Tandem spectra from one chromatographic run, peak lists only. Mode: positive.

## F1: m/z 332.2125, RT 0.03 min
mz = { 98.985, 100.989, 176.989, 210.056, 228.067, 242.864, 256.130, 258.877, 259.877, 260.875, 270.270, 286.855, 303.867, 304.865, 332.212 };
I = { 88.1, 5.0, 8.7, 5.6, 3.0, 4.3, 1.9, 3.6, 7.7, 24.0, 9.9, 7.9, 10.2, 28.0, 100.0 };

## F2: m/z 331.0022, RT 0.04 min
mz = { 98.985, 100.989, 116.995, 174.992, 176.989, 258.877, 268.263, 269.267, 270.270, 284.856, 302.867 };
I = { 100.0, 2.0, 2.3, 5.1, 7.9, 10.7, 2.8, 20.2, 2.3, 3.7, 12.0 };

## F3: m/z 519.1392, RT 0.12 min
mz = { 73.047, 91.058, 148.902, 149.045, 167.055, 184.997, 223.065, 223.221, 239.094, 249.204, 281.050, 284.742, 299.061, 300.062, 311.794, 344.976, 345.978, 359.028, 415.034, 426.470 };
I = { 5.6, 30.4, 2.1, 14.4, 46.2, 2.2, 4.0, 2.4, 3.5, 2.3, 13.7, 2.2, 100.0, 13.8, 2.2, 25.7, 2.7, 8.6, 3.8, 2.8 };

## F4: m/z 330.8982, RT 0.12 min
mz = { 98.984, 100.989, 174.992, 176.989, 258.877, 268.263, 269.266, 270.269, 284.856, 302.867 };
I = { 100.0, 2.4, 5.4, 8.0, 10.4, 3.0, 20.5, 2.1, 3.7, 12.1 };

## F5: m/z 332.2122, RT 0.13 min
mz = { 98.985, 100.989, 116.995, 176.989, 210.056, 228.066, 242.865, 259.878, 260.875, 261.854, 269.268, 270.270, 286.853, 303.867, 304.864, 332.212 };
I = { 100.0, 4.2, 2.3, 9.2, 4.7, 3.3, 4.5, 5.0, 23.6, 3.9, 4.0, 8.6, 7.8, 9.4, 30.3, 90.5 };

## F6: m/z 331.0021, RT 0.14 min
mz = { 98.985, 100.989, 116.995, 174.992, 176.989, 258.877, 268.263, 269.267, 270.270, 284.856, 302.867 };
I = { 100.0, 2.1, 2.1, 5.0, 8.0, 12.1, 3.0, 22.6, 2.4, 3.8, 13.5 };

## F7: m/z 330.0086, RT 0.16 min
mz = { 98.985, 116.995, 174.992, 176.989, 258.877, 268.263, 269.267, 302.867 };
I = { 100.0, 2.1, 6.6, 5.1, 4.3, 62.0, 13.1, 4.7 };

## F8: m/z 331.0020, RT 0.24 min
mz = { 98.985, 100.989, 116.995, 174.992, 176.989, 258.877, 268.263, 269.267, 270.270, 284.856, 302.867 };
I = { 100.0, 2.0, 2.2, 4.7, 9.0, 11.1, 3.1, 22.6, 2.3, 3.6, 12.7 };

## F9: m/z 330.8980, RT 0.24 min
mz = { 98.985, 100.989, 116.995, 174.992, 176.989, 258.877, 268.264, 269.267, 270.269, 284.856, 302.867 };
I = { 100.0, 2.1, 2.5, 5.8, 8.4, 9.8, 2.9, 20.6, 2.4, 3.7, 11.6 };

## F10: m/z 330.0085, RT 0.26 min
mz = { 98.985, 174.992, 176.989, 258.877, 268.263, 269.267, 302.867 };
I = { 100.0, 7.9, 5.2, 3.7, 63.6, 12.2, 4.4 };

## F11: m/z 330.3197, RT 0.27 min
mz = { 98.985, 116.995, 174.992, 176.989, 258.877, 268.263, 269.267, 284.856, 301.870, 302.867 };
I = { 100.0, 2.4, 5.1, 7.6, 9.4, 32.0, 22.8, 3.0, 2.0, 11.7 };

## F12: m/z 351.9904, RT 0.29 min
mz = { 59.050, 101.060, 102.064, 139.015, 196.975, 197.991, 241.919, 272.981, 274.979, 275.983, 276.866, 351.991 };
I = { 15.3, 100.0, 7.3, 26.1, 3.4, 2.2, 2.2, 15.0, 30.7, 2.4, 2.2, 3.3 };

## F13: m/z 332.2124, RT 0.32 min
mz = { 98.985, 100.989, 176.989, 210.057, 228.067, 242.864, 258.876, 259.878, 260.875, 270.269, 286.852, 302.866, 303.866, 304.864, 320.870, 332.212 };
I = { 94.0, 4.3, 8.3, 6.5, 2.1, 1.9, 4.9, 9.7, 25.8, 8.8, 10.0, 2.2, 11.1, 33.2, 1.9, 100.0 };

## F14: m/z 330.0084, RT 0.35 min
mz = { 98.985, 174.992, 176.989, 258.877, 268.263, 269.267, 302.866 };
I = { 100.0, 7.7, 5.0, 3.6, 56.3, 12.5, 4.0 };

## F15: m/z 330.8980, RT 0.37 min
mz = { 98.985, 100.989, 116.995, 174.992, 176.989, 258.877, 268.264, 269.267, 270.270, 284.856, 302.867 };
I = { 100.0, 2.4, 2.3, 4.9, 8.0, 11.1, 2.8, 19.8, 2.0, 3.4, 12.6 };

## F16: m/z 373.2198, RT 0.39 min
mz = { 58.996, 73.047, 78.871, 91.058, 92.057, 93.055, 93.060, 205.951, 253.880, 264.880, 270.974, 285.010, 286.009, 287.007, 301.061, 305.017, 357.068, 373.220 };
I = { 0.9, 6.6, 0.8, 25.3, 1.6, 5.4, 0.7, 0.9, 0.9, 1.1, 2.8, 3.8, 1.9, 14.9, 1.4, 1.6, 3.0, 100.0 };

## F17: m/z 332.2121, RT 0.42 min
mz = { 98.985, 100.989, 176.989, 177.993, 210.056, 242.865, 259.880, 260.875, 261.856, 269.267, 270.271, 286.855, 303.867, 304.865, 320.872, 332.213 };
I = { 96.0, 4.2, 8.4, 1.9, 2.2, 3.5, 6.3, 25.5, 4.2, 3.6, 11.3, 6.8, 10.9, 28.7, 2.2, 100.0 };

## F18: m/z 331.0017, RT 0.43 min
mz = { 98.985, 100.989, 116.995, 174.992, 176.989, 258.877, 268.264, 269.267, 270.270, 284.856, 302.867 };
I = { 100.0, 2.1, 2.2, 4.7, 8.0, 9.9, 3.2, 19.1, 2.2, 3.6, 12.3 };

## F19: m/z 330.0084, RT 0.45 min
mz = { 98.985, 174.992, 176.989, 258.877, 268.263, 269.266, 302.867 };
I = { 100.0, 7.2, 4.6, 3.1, 57.3, 12.0, 4.9 };

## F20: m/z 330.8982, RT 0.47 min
mz = { 98.984, 100.989, 116.995, 174.992, 176.989, 258.877, 268.263, 269.267, 284.856, 302.867 };
I = { 100.0, 2.3, 2.3, 4.5, 8.2, 8.0, 2.8, 18.0, 2.9, 9.7 };

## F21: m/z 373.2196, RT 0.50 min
mz = { 73.047, 75.044, 91.058, 92.057, 93.054, 93.060, 253.879, 270.976, 285.009, 286.011, 287.007, 301.058, 305.019, 310.907, 312.290, 355.073, 357.068, 373.220 };
I = { 7.5, 0.8, 25.1, 1.5, 4.2, 0.9, 0.8, 1.4, 3.9, 3.3, 14.8, 1.6, 1.5, 0.7, 0.8, 1.0, 4.5, 100.0 };

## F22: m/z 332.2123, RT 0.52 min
mz = { 98.985, 100.989, 163.940, 176.989, 210.056, 228.066, 242.864, 258.876, 259.879, 260.875, 261.857, 270.271, 286.854, 302.866, 303.867, 304.865, 320.869, 332.212 };
I = { 100.0, 4.2, 3.5, 9.7, 3.9, 2.1, 3.8, 2.1, 8.4, 26.7, 2.2, 10.1, 8.0, 3.6, 9.8, 32.3, 2.2, 95.1 };

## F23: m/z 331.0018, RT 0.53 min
mz = { 98.985, 100.989, 116.995, 174.992, 176.989, 258.877, 268.263, 269.267, 270.270, 284.856, 302.867 };
I = { 100.0, 2.1, 2.1, 4.8, 8.0, 11.6, 3.1, 21.7, 2.5, 3.6, 13.5 };

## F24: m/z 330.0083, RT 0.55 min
mz = { 98.985, 174.992, 176.989, 258.877, 268.263, 269.267, 302.867 };
I = { 100.0, 6.5, 4.2, 3.6, 60.6, 12.4, 4.5 };

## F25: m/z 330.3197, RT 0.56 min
mz = { 98.985, 100.989, 116.995, 174.992, 176.989, 258.877, 268.263, 269.267, 284.856, 301.870, 302.867 };
I = { 100.0, 2.3, 2.3, 5.2, 7.7, 9.6, 39.2, 23.2, 3.1, 2.3, 11.3 };

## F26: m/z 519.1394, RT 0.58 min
mz = { 73.048, 73.931, 91.058, 149.045, 167.055, 168.056, 207.806, 217.969, 221.085, 239.095, 281.050, 299.061, 300.061, 344.976, 359.028, 415.038 };
I = { 4.3, 2.0, 25.0, 16.9, 45.2, 2.4, 2.2, 2.2, 2.6, 10.6, 11.2, 100.0, 8.2, 22.9, 10.8, 2.6 };

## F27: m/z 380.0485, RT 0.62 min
mz = { 67.038, 80.948, 82.945, 90.977, 96.922, 98.919, 112.896, 120.003, 135.977, 140.068, 141.072, 156.042, 169.986, 185.960, 186.061, 204.072, 213.926, 215.923, 215.979, 216.980, 217.976, 233.989, 262.997, 263.909, 263.999, 264.994, 265.070, 271.063, 279.982, 293.952, 297.993, 298.994, 320.932, 321.007, 321.927, 339.014 };
I = { 2.6, 69.3, 26.6, 2.9, 15.4, 5.0, 4.4, 4.6, 2.8, 100.0, 2.5, 11.9, 16.8, 13.9, 4.9, 5.4, 6.2, 3.2, 10.1, 3.2, 2.5, 5.0, 10.7, 5.2, 5.3, 3.7, 6.6, 3.5, 15.7, 3.8, 36.2, 4.4, 2.6, 4.0, 4.1, 3.9 };

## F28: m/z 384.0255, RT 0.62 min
mz = { 59.061, 80.948, 82.945, 90.977, 96.922, 98.919, 110.027, 112.896, 114.893, 120.003, 140.068, 141.071, 156.042, 169.986, 185.960, 199.984, 200.985, 201.981, 215.923, 229.010, 247.915, 257.942, 259.008, 265.070, 265.906, 266.072, 267.067, 269.998, 278.993, 279.993, 300.993, 324.930, 324.983, 342.996, 343.994, 361.007 };
I = { 3.9, 71.8, 23.4, 6.1, 32.0, 10.8, 5.7, 9.0, 4.3, 17.8, 100.0, 6.1, 26.3, 24.7, 4.6, 16.7, 3.5, 3.8, 5.2, 4.5, 3.5, 8.0, 3.4, 4.2, 4.4, 9.0, 11.6, 3.2, 8.9, 3.2, 3.1, 4.2, 5.6, 47.3, 5.1, 10.4 };

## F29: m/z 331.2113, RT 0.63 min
mz = { 80.948, 82.027, 82.945, 90.977, 96.922, 98.919, 98.985, 120.003, 140.068, 141.071, 153.991, 155.986, 156.042, 157.046, 158.040, 164.920, 169.986, 186.061, 204.072, 213.926, 215.923, 257.147, 262.997, 271.064, 273.005, 273.933, 291.016, 318.052, 331.209 };
I = { 76.6, 3.9, 9.8, 6.9, 31.8, 11.5, 7.0, 4.2, 100.0, 3.4, 11.8, 2.0, 29.1, 2.8, 2.7, 2.6, 31.1, 5.7, 6.2, 9.9, 6.8, 4.9, 5.0, 3.8, 7.0, 2.7, 22.7, 2.6, 69.8 };

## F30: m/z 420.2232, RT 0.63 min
mz = { 80.948, 82.945, 96.922, 98.919, 112.896, 114.893, 118.086, 120.003, 135.977, 140.068, 141.072, 156.042, 157.046, 158.040, 164.921, 169.965, 169.986, 185.960, 187.957, 241.236, 257.147, 294.989, 302.964, 303.140, 304.142, 304.963, 305.139 };
I = { 20.7, 6.9, 13.9, 9.4, 22.2, 8.5, 2.1, 18.7, 2.4, 100.0, 4.5, 52.2, 4.5, 5.8, 2.6, 2.7, 41.2, 53.4, 4.0, 2.9, 2.4, 3.5, 4.0, 31.9, 5.5, 2.8, 3.1 };

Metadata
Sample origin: Bathymodiolus childressi
Mass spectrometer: Q Exactive
Preparation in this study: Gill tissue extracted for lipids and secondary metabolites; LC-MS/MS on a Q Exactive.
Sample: material: gill tissue
Data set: Bathymodiolus comp
Accession: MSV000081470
